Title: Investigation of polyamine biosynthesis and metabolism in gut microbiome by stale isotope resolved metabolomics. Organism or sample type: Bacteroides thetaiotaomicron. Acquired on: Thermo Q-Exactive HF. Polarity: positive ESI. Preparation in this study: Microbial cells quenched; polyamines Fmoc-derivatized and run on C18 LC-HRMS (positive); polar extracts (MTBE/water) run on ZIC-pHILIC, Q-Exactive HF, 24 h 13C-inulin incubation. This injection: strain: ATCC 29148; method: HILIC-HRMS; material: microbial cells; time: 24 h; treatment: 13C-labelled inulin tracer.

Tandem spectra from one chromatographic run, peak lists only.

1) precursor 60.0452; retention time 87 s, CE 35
large, above 10% of base peak:
60.0452
small, below 10%:
53.1171

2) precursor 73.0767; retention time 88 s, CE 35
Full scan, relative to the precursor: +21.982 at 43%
large, above 10% of base peak:
55.0551 56.0503 73.0768
small, below 10%:
54.8554 54.9953 55.0307 57.0582 57.0896 61.6215 61.6568 61.7531 64.1476 69.3125

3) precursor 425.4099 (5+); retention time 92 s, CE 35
large, above 10% of base peak:
178.2613 202.1076 304.8666 365.1941 432.5851 557.3555 718.5210 718.5929 2063.7476 2097.4226

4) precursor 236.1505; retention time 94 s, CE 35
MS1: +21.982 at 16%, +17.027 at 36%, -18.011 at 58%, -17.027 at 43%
large, above 10% of base peak:
57.0530 97.0770 110.0717 113.0602 125.0713 127.8691 136.0877 150.0665 150.1032 192.1135 193.1081 195.1242 219.1247 236.1513

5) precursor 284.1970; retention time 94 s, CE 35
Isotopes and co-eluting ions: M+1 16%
large, above 10% of base peak:
77.0360 84.0814 100.0759 140.9979 141.1471 145.0498 176.9125 193.1332 202.1081 205.9952 221.1294 239.1391

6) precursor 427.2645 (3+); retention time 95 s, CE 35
large, above 10% of base peak:
123.1172 143.0943 145.0498 159.0655 184.1336 202.1076 203.1112 216.1234 250.1548 284.1860 284.6837 285.1827 355.8907 485.2865

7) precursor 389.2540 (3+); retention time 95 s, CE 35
large, above 10% of base peak:
81.0706 102.0919 123.1172 143.0944 145.0500 184.1335 193.1390 202.1077 216.1235 223.0640 225.0434 284.1860 299.0620 317.8807

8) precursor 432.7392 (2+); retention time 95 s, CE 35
large, above 10% of base peak:
81.0706 84.0815 102.0919 118.0689 123.1172 145.0498 198.0257 202.1077 216.1235 318.1740 385.2701 392.7609 393.2634 432.7401

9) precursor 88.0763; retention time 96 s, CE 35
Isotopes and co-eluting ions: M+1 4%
large, above 10% of base peak:
88.0763
small, below 10%:
70.0659 71.9478 72.0451 79.0236

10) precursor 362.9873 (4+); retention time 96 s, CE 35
large, above 10% of base peak:
102.0919 123.1172 143.0944 145.0499 159.0653 169.0975 184.1335 193.1388 202.1077 216.1233 245.1499 284.1861 284.6837 285.1828

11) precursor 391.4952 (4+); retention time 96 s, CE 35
large, above 10% of base peak:
123.1172 143.0944 145.0499 149.0236 159.0655 184.1335 202.1077 216.1234 245.1497 250.1549 284.1861 284.6840 285.1834 416.2289

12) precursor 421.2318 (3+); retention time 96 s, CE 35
large, above 10% of base peak:
118.0689 123.1173 143.0944 145.0498 184.1338 198.0257 202.1076 216.1233 250.1546 284.1864 304.8698 318.1743 485.2874 601.3523

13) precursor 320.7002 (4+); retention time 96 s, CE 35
large, above 10% of base peak:
95.0862 114.5656 123.1172 143.0943 145.0497 159.0654 184.1334 190.1249 202.1077 216.1233 227.1390 245.1496 250.1546 416.2278

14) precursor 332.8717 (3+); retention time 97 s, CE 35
large, above 10% of base peak:
81.0706 84.0814 114.5656 123.1172 143.0943 145.0498 159.0656 184.1335 190.1248 202.1076 216.1234 244.1337 250.1545 416.2283

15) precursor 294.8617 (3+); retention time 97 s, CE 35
large, above 10% of base peak:
81.0706 102.0918 123.1172 143.0943 145.0496 159.0655 184.1336 193.1389 202.1077 216.1235 223.4879 245.1501 250.1545 302.1968

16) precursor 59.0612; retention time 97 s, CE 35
large, above 10% of base peak:
59.0612
small, below 10%:
52.9083

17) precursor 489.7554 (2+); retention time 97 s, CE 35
large, above 10% of base peak:
81.0706 84.0815 118.0689 123.1172 143.0945 159.0655 198.0254 202.1077 216.1234 318.1737 342.7164 382.6947 449.7769 450.2786

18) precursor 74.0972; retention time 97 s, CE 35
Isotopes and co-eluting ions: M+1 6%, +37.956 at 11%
large, above 10% of base peak:
56.0503 74.0972
small, below 10%:
50.8583 57.0345 57.0536 58.0297 59.9406 66.7495

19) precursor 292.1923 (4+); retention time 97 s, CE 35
large, above 10% of base peak:
81.0706 102.0918 114.5656 123.1172 143.0943 145.0498 193.1389 202.1076 216.1234 243.1471 245.1501 250.1544 302.1968 304.8748

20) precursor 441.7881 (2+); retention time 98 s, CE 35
large, above 10% of base peak:
81.0706 84.0815 102.0919 123.1172 143.0944 159.0654 184.1335 202.1077 216.1234 284.1863 284.6837 285.1829 334.7280 441.7887

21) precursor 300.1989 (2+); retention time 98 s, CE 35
large, above 10% of base peak:
81.0706 85.0654 102.0919 123.1172 143.0943 145.0498 159.0655 193.1388 193.6407 202.1077 216.1234 250.1546 300.1988 302.1967

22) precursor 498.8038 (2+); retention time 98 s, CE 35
large, above 10% of base peak:
81.0706 84.0815 102.0919 123.1172 159.0654 184.1335 202.1077 216.1234 284.1860 284.6836 285.1826 391.7438 392.2452 498.8044

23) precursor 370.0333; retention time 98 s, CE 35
large, above 10% of base peak:
143.0943 145.0499 159.0654 184.1334 202.1077 216.1234 245.1501 250.1544 284.1858 284.6836 285.1836 324.2178
small, below 10%:
203.1110 227.1393

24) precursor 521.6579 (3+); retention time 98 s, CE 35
large, above 10% of base peak:
123.1172 145.0498 159.0654 184.1335 202.1076 216.1234 250.1546 284.1860 284.6835 285.1821 299.0618 391.7441 485.2859 699.4072

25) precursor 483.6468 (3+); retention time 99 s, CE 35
large, above 10% of base peak:
102.0919 123.1172 145.0497 184.1335 202.1077 216.1234 284.1858 284.6836 285.1827 324.2173 334.7278 391.7439 412.6079 485.2863

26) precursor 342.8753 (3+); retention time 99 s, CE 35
large, above 10% of base peak:
81.0706 84.0815 102.0919 114.5656 123.1172 143.0944 145.0498 157.0134 159.0654 184.1335 202.1077 215.1156 216.1235 346.1498

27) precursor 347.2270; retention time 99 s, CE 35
large, above 10% of base peak:
123.1172 143.0943 145.0498 159.0655 184.1335 193.1390 202.1077 216.1234 227.1396 245.1501 250.1545 284.1860 284.6837 324.2176

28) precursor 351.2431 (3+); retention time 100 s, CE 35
large, above 10% of base peak:
81.0706 84.0814 102.0919 123.1172 143.0944 145.0497 184.1334 193.1387 202.1076 216.1235 284.1861 284.6836 302.1962 334.7284

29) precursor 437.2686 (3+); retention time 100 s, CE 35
large, above 10% of base peak:
102.0919 123.1172 143.0943 145.0498 159.0656 184.1335 202.1076 216.1234 246.1339 284.1858 284.6836 285.1811 346.1497 485.2856

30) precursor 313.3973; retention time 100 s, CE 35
large, above 10% of base peak:
114.5656 123.1172 143.0943 145.0498 159.0655 184.1335 190.1249 202.1076 203.1115 216.1234 227.1393 243.1470 245.1500 250.1547

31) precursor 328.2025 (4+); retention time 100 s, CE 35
large, above 10% of base peak:
102.0920 114.5656 123.1172 143.0943 145.0497 159.0656 184.1337 193.1388 202.1077 216.1234 227.1394 245.1496 250.1543 346.1505

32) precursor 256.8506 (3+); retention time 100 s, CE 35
large, above 10% of base peak:
81.0705 102.0919 123.1172 143.0943 145.0501 193.1395 193.6405 202.1076 212.0954 223.4880 240.1959 245.1495 302.1966 345.2401

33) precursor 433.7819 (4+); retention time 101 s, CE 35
large, above 10% of base peak:
123.1172 143.0943 145.0498 184.1336 202.1077 216.1234 284.1860 284.6837 285.1828 324.2174 334.7279 393.2629 485.2862 585.3748

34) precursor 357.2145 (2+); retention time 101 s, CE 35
large, above 10% of base peak:
81.0706 84.0815 99.0447 102.0919 115.0394 123.1172 143.0943 145.0498 159.0655 184.1336 202.1077 216.1234 250.1546 250.6563

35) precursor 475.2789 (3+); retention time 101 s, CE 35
large, above 10% of base peak:
123.1172 143.0943 145.0498 159.0655 184.1335 202.1077 215.1156 216.1234 250.1546 284.1859 284.6837 285.1820 346.1501 381.3003

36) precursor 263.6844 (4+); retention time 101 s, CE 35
large, above 10% of base peak:
81.0706 84.0816 102.0919 120.0578 123.1172 143.0944 145.0497 193.1389 202.1077 245.1499 293.1910 302.1965 304.8711 345.2385

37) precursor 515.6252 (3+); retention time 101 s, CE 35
large, above 10% of base peak:
115.0217 118.0689 123.1172 143.0164 143.0943 184.1334 202.1076 216.1233 250.1545 284.1858 284.6836 285.1817 318.1738 489.3071

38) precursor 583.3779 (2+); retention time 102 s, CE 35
large, above 10% of base peak:
84.0814 102.0919 123.1172 159.0654 184.1699 202.1076 216.1234 282.2795 284.1859 285.1816 375.7671 476.3173 485.2858 583.3774

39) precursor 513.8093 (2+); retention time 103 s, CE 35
large, above 10% of base peak:
81.0706 84.0814 102.0919 123.1172 145.0498 159.0655 184.1334 202.1076 216.1234 246.1340 284.1860 284.6838 406.7489 513.8091

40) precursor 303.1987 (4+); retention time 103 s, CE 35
large, above 10% of base peak:
102.0919 114.5656 121.1020 123.1171 135.1170 143.0943 145.0497 165.1081 193.1391 202.1076 216.1236 227.1404 245.1505 246.1342

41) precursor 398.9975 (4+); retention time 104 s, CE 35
large, above 10% of base peak:
123.1172 143.0944 145.0498 157.0498 184.1336 193.1390 202.1077 203.1112 216.1235 246.1342 284.1857 284.6839 285.1841 485.2867

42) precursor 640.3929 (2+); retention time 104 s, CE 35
large, above 10% of base peak:
123.1171 159.0654 202.1076 216.1233 284.1857 284.6833 285.1814 298.2018 391.7438 432.7827 485.2863 533.3336 640.3928 982.5848

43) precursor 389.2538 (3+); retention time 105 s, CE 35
large, above 10% of base peak:
84.0814 102.0919 123.1172 143.0943 145.0498 159.0654 184.1335 193.1387 202.1076 216.1233 250.1546 284.1857 284.6834 317.8803

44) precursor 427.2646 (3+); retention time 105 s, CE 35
large, above 10% of base peak:
123.1172 143.0943 145.0498 159.0655 184.1336 202.1077 216.1234 250.1547 284.1862 284.5177 284.6837 285.1835 355.8912 485.2867

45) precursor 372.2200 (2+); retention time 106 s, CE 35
large, above 10% of base peak:
81.0706 84.0815 102.0919 123.1172 143.0943 145.0499 159.0654 202.1077 216.1234 246.1340 250.1545 265.1598 346.1501 372.2205

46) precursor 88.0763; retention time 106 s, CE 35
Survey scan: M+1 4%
large, above 10% of base peak:
88.0763
small, below 10%:
70.0659 72.0451 75.8937 82.8992

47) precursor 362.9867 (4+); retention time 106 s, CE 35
large, above 10% of base peak:
102.0919 123.1172 143.0943 145.0498 184.1335 193.1388 202.1076 216.1234 245.1501 250.1547 284.1859 284.6836 302.1965 340.3217

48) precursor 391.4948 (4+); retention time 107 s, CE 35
large, above 10% of base peak:
123.1172 143.0943 145.0498 149.0236 159.0654 184.1335 202.1076 216.1234 245.1500 250.1546 284.1861 284.6838 285.1825 416.2281

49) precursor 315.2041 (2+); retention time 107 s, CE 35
large, above 10% of base peak:
81.0706 102.0919 114.5656 123.1172 143.0943 145.0498 193.1388 193.6406 202.1077 225.0433 246.1339 265.1602 302.1972 315.2048

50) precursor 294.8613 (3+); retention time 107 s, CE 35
large, above 10% of base peak:
81.0706 102.0919 123.1172 143.0943 145.0499 159.0655 184.1336 193.1389 202.1076 216.1234 223.4879 245.1497 250.1548 302.1965

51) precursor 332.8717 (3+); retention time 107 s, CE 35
large, above 10% of base peak:
81.0706 114.5656 123.1172 143.0943 145.0498 159.0654 184.1336 190.1248 202.1076 216.1234 245.1498 250.1545 261.4986 416.2285

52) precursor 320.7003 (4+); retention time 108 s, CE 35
large, above 10% of base peak:
95.0861 123.1172 143.0943 145.0498 159.0654 184.1334 202.1076 216.1234 227.1393 243.1469 245.1499 250.1546 303.3048 416.2280

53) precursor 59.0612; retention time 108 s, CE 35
large, above 10% of base peak:
59.0612
small, below 10%:
52.9858 57.1035 57.1068

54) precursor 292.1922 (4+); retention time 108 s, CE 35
large, above 10% of base peak:
81.0706 102.0919 114.5655 123.1172 143.0943 145.0498 159.0654 184.1335 193.1387 202.1076 216.1234 245.1496 250.1544 302.1967

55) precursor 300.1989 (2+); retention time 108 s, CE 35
large, above 10% of base peak:
81.0706 84.0814 102.0919 123.1172 143.0943 159.0654 193.1388 193.6404 202.1076 216.1234 245.1498 250.1546 300.1990 302.1965

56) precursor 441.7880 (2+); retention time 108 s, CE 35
large, above 10% of base peak:
81.0706 84.0814 102.0919 123.1172 159.0654 184.1335 202.1076 216.1233 284.1858 284.6836 285.1823 334.7278 335.2297 441.7884

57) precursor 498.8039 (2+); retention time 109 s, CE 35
large, above 10% of base peak:
81.0706 84.0814 123.1172 159.0654 184.1335 202.1076 216.1233 284.1859 284.6836 285.1827 391.7437 392.2454 485.2865 498.8040

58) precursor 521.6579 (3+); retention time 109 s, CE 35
large, above 10% of base peak:
123.1172 145.0497 159.0655 184.1336 202.1076 216.1233 284.1861 284.6837 285.1818 299.0621 391.7440 450.2845 485.2861 699.4073

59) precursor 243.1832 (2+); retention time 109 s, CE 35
large, above 10% of base peak:
62.0609 81.0706 85.0654 102.0919 123.1172 143.0944 163.1485 181.1590 193.1388 193.6406 202.1076 243.1832 302.1965 345.2389

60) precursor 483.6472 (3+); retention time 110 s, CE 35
large, above 10% of base peak:
102.0919 123.1172 145.0499 159.0655 184.1335 184.1699 202.1077 216.1234 284.1860 284.6836 285.1818 334.7280 483.6472 485.2859

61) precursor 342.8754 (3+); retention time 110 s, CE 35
large, above 10% of base peak:
81.0706 84.0815 102.0920 123.1172 143.0944 145.0498 157.0134 159.0654 193.1387 202.1077 216.1234 245.1498 246.1341 360.0295

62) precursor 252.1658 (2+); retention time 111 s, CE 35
large, above 10% of base peak:
80.0268 81.0705 95.0861 102.0919 120.0579 122.0550 123.1172 171.1254 202.1076 202.1218 202.3804 252.1664 302.1964 304.8785

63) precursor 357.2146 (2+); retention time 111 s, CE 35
large, above 10% of base peak:
81.0706 84.0815 99.0447 115.0395 123.1172 143.0944 145.0498 159.0655 184.1337 202.1077 216.1234 250.1547 250.6565 416.2286

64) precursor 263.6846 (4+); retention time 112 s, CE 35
large, above 10% of base peak:
81.0705 95.0862 102.0919 120.0581 123.1172 143.0943 145.0500 193.1390 202.1077 245.1505 245.2275 302.1963 304.8712 345.2397

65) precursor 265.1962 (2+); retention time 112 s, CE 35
large, above 10% of base peak:
69.0707 81.0706 83.0862 95.0861 102.0919 123.1172 146.1178 193.1390 202.1079 215.1519 247.2424 265.1961 283.0303 346.2231

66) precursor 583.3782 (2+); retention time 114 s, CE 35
large, above 10% of base peak:
84.0814 102.0919 123.1172 159.0654 184.1699 202.1077 216.1234 282.2797 284.1859 285.1811 476.3175 501.3364 503.3374 583.3773

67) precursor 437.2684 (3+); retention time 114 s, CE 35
large, above 10% of base peak:
100.0762 102.0918 123.1172 143.0943 145.0499 184.1334 202.1077 210.1855 216.1235 246.1343 284.1861 284.6841 285.1824 437.2698

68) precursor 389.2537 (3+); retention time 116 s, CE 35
large, above 10% of base peak:
102.0919 123.1172 143.0943 184.1335 193.1389 202.1076 216.1233 223.0640 225.0433 250.1546 284.1860 284.6836 299.0620 317.8806

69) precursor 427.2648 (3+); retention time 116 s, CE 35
large, above 10% of base peak:
123.1172 143.0943 145.0497 159.0655 184.1334 202.1076 215.1394 216.1234 229.0018 250.1546 284.1858 284.6835 285.1836 355.8912

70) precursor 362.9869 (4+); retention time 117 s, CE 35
large, above 10% of base peak:
102.0919 123.1172 143.0943 145.0497 184.1335 193.1390 202.1077 216.1234 245.1501 283.2637 284.1862 284.6837 302.1964 340.3215

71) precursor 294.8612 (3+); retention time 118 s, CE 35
large, above 10% of base peak:
81.0706 102.0919 123.1172 143.0943 145.0499 149.0236 184.1335 193.1391 202.1077 216.1233 223.4878 245.1500 250.1543 302.1966

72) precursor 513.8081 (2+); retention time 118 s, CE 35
large, above 10% of base peak:
84.0814 89.0603 100.1126 102.0918 123.1172 133.0863 159.0655 202.1078 216.1234 246.1340 256.2641 284.1858 284.2666 513.8101

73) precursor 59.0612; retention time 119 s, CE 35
large, above 10% of base peak:
59.0612
small, below 10%:
58.0660

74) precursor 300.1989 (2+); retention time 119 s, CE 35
large, above 10% of base peak:
81.0706 102.0919 123.1172 143.0943 159.0655 193.1388 193.6404 202.1076 216.1233 245.1500 250.1546 300.1990 302.1966 324.2169

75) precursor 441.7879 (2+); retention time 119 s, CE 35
large, above 10% of base peak:
81.0705 102.0919 123.1172 159.0654 184.1334 202.1076 216.1233 229.1550 284.1861 284.6833 334.7278 335.2293 341.3248 441.7881

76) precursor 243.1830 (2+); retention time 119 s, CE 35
large, above 10% of base peak:
81.0706 102.0919 123.1172 143.0944 193.1388 193.6405 202.1076 243.1832 302.1965 345.2387
small, below 10%:
62.0609 85.0655 173.1231 303.1996

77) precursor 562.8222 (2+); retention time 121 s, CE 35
large, above 10% of base peak:
118.0867 120.0812 171.1495 199.1082 217.1340 227.1030 229.1188 245.1291 342.1820 344.1819 427.2702 455.2655 472.2928 583.3246

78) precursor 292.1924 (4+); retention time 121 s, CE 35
large, above 10% of base peak:
81.0706 102.0919 114.5656 123.1172 143.0944 145.0499 159.0654 184.1337 193.1389 202.1077 216.1235 245.1499 250.1551 302.1963

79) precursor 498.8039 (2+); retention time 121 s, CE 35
large, above 10% of base peak:
81.0706 84.0815 123.1173 159.0656 184.1337 202.1077 216.1235 284.1862 284.6839 285.1823 391.7440 392.2458 498.8052
small, below 10%:
70.0659

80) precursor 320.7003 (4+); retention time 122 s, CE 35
large, above 10% of base peak:
95.0861 97.1018 109.1017 111.1173 123.1173 135.1172 143.0944 145.0497 159.0656 202.1077 216.1234 250.1545 301.0595 303.3051

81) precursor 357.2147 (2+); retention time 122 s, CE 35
large, above 10% of base peak:
81.0706 84.0815 102.0919 115.0394 123.1172 143.0943 145.0499 159.0655 184.1336 202.1077 216.1234 250.1547 250.6564 416.2284

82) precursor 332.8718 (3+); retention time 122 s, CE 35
large, above 10% of base peak:
81.0706 95.0861 123.1173 143.0943 145.0498 159.0655 202.1078 216.1235 223.0639 225.0437 244.1338 304.8757 314.2778 416.2281

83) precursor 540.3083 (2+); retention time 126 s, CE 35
large, above 10% of base peak:
86.0971 102.0919 123.1172 155.1181 183.1131 183.1494 200.1397 211.1446 215.1394 256.2636 283.2638 284.2956 311.2955 340.3214

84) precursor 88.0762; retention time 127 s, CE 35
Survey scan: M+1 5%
large, above 10% of base peak:
88.0764
small, below 10%:
66.9527 70.0659 72.0453 75.9545

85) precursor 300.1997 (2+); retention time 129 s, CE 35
large, above 10% of base peak:
70.0659 72.0816 86.0971 89.0603 102.0919 116.0711 123.1172 127.0869 143.0945 155.0818 187.1080 193.1389 202.1076 216.1235

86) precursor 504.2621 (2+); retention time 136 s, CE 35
large, above 10% of base peak:
70.0659 72.0816 86.0607 86.0972 127.0870 129.1026 147.0766 155.0818 171.0767 187.1081 244.1296 268.1292 339.1671 509.2363

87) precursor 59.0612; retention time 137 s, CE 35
large, above 10% of base peak:
59.0612
small, below 10%:
54.1185 56.8314

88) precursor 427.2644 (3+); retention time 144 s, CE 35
large, above 10% of base peak:
123.1173 143.0943 145.0495 159.0657 184.1336 202.1076 215.1393 216.1233 229.0018 244.1297 250.1544 284.6834 285.1842 356.2249

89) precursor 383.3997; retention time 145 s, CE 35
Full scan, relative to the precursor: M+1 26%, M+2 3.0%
large, above 10% of base peak:
69.9484 70.0660 72.0817 76.0712 110.0719 127.0901 148.9604 156.0773 194.9543 202.1087 245.9178 290.7101 301.8962 344.3854

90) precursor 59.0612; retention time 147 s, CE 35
large, above 10% of base peak:
59.0612
small, below 10%:
58.0660 59.0354

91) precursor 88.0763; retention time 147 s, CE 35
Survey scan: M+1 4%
large, above 10% of base peak:
88.0763
small, below 10%:
53.0394 61.9304 70.0659 72.0452
